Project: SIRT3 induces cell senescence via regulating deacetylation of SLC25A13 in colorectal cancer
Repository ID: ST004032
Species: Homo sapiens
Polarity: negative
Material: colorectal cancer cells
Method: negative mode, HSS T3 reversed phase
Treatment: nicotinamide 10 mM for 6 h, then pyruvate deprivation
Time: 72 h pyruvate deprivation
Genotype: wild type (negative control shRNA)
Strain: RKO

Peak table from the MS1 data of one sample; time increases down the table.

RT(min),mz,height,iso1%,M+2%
9.29,168.065,3.5e5,-,-
9.29,94.003,2.0e5,-,-
9.31,127.075,1.0e6,-,-
9.31,179.033,7.7e5,-,-
9.31,165.054,3.2e5,-,-
9.31,359.133,2.6e5,-,-
9.31,135.049,1.5e5,-,-
9.31,313.128,1.3e5,-,-
9.31,302.142,1.3e5,-,-
9.32,104.024,2.2e5,-,-
9.34,343.204,4.7e5,-,-
9.34,425.137,2.2e5,-,-
9.34,207.065,2.1e5,-,-
9.34,241.107,1.9e5,-,-
9.34,333.090,1.3e5,-,-
9.36,400.189,9.4e5,21,-
9.36,458.020,1.6e5,-,-
9.36,450.017,1.3e5,-,-
9.37,373.082,9.7e5,16,-
9.37,451.025,5.2e5,25,52
9.37,397.176,4.9e5,-,-
9.37,273.124,4.5e5,-,-
9.37,414.096,3.2e5,-,-
9.37,703.208,2.2e5,-,-
9.37,406.142,1.8e5,-,-
9.37,305.095,1.7e5,-,-
9.37,436.078,1.7e5,-,-
9.37,455.021,1.3e5,-,-
9.39,392.185,5.8e5,-,-
9.39,228.032,3.4e5,-,-
9.39,419.088,1.6e5,-,-
9.39,475.119,1.6e5,-,-
9.39,323.106,1.5e5,-,-
9.39,101.034,1.4e5,-,-
9.41,196.060,4.2e5,-,-
9.41,189.112,3.9e5,-,-
9.41,496.023,3.7e5,-,-
9.41,152.070,3.2e5,-,-
9.41,303.137,2.4e5,-,-
9.41,164.034,2.1e5,-,-
9.41,363.874,1.5e5,-,-
9.42,422.138,4.1e5,-,-
9.42,157.085,2.4e5,-,-
9.42,542.216,1.7e5,-,-
9.42,306.076,1.3e5,-,-
9.44,332.218,4.2e5,-,-
9.44,349.208,2.8e5,-,-
9.44,102.947,2.1e5,-,-
9.46,448.153,1.1e6,25,-
9.47,209.078,5.7e5,-,-
9.47,125.095,3.7e5,-,-
9.47,287.021,2.4e5,-,-
9.47,273.133,1.2e5,-,-
9.49,1038.018,8.1e5,121,-
9.49,568.333,1.7e5,-,-
9.49,289.022,1.3e5,-,-
9.51,362.874,5.8e5,-,-
9.51,138.054,1.3e5,-,-
9.51,231.122,1.2e5,-,-
9.52,333.090,1.1e6,15,-
9.52,401.076,4.2e5,-,-
9.52,155.070,1.6e5,-,-
9.54,199.060,1.3e5,-,-
9.56,138.029,2.4e5,-,-
9.57,215.034,2.0e5,-,-
9.57,574.278,1.3e5,-,-
9.59,214.143,9.1e5,-,-
9.59,542.216,5.8e5,34,-
9.59,269.130,4.8e5,-,-
9.59,193.049,4.2e5,-,-
9.59,180.898,2.8e5,-,-
9.59,214.107,1.4e5,-,-
9.61,247.021,4.1e5,-,-
9.61,337.122,2.6e5,-,-
9.61,221.081,2.5e5,-,-
9.61,324.964,2.4e5,-,-
9.61,149.059,2.0e5,-,-
9.61,210.112,1.6e5,-,-
9.61,271.064,1.2e5,-,-
9.66,258.915,3.3e5,-,-
9.66,421.035,2.5e5,-,-
9.66,473.143,1.9e5,-,-
9.66,1029.012,1.8e5,114,-
9.66,375.029,1.2e5,-,-
9.69,249.021,2.6e5,-,-
9.69,243.123,1.7e5,-,-
9.71,207.011,5.3e5,-,-
9.71,475.159,1.8e5,-,-
9.71,144.055,1.5e5,-,-
9.72,299.918,2.3e5,-,-
9.72,454.110,1.8e5,-,-
9.74,371.058,1.6e6,25,-
9.74,123.054,4.3e5,-,-
9.74,91.028,3.9e5,-,-
9.74,199.096,3.8e5,-,-
9.76,144.044,8.8e5,-,-
9.76,124.050,5.0e5,-,-
9.76,138.065,3.5e5,-,-
9.76,131.035,2.8e5,-,-
9.76,321.191,2.7e5,-,-
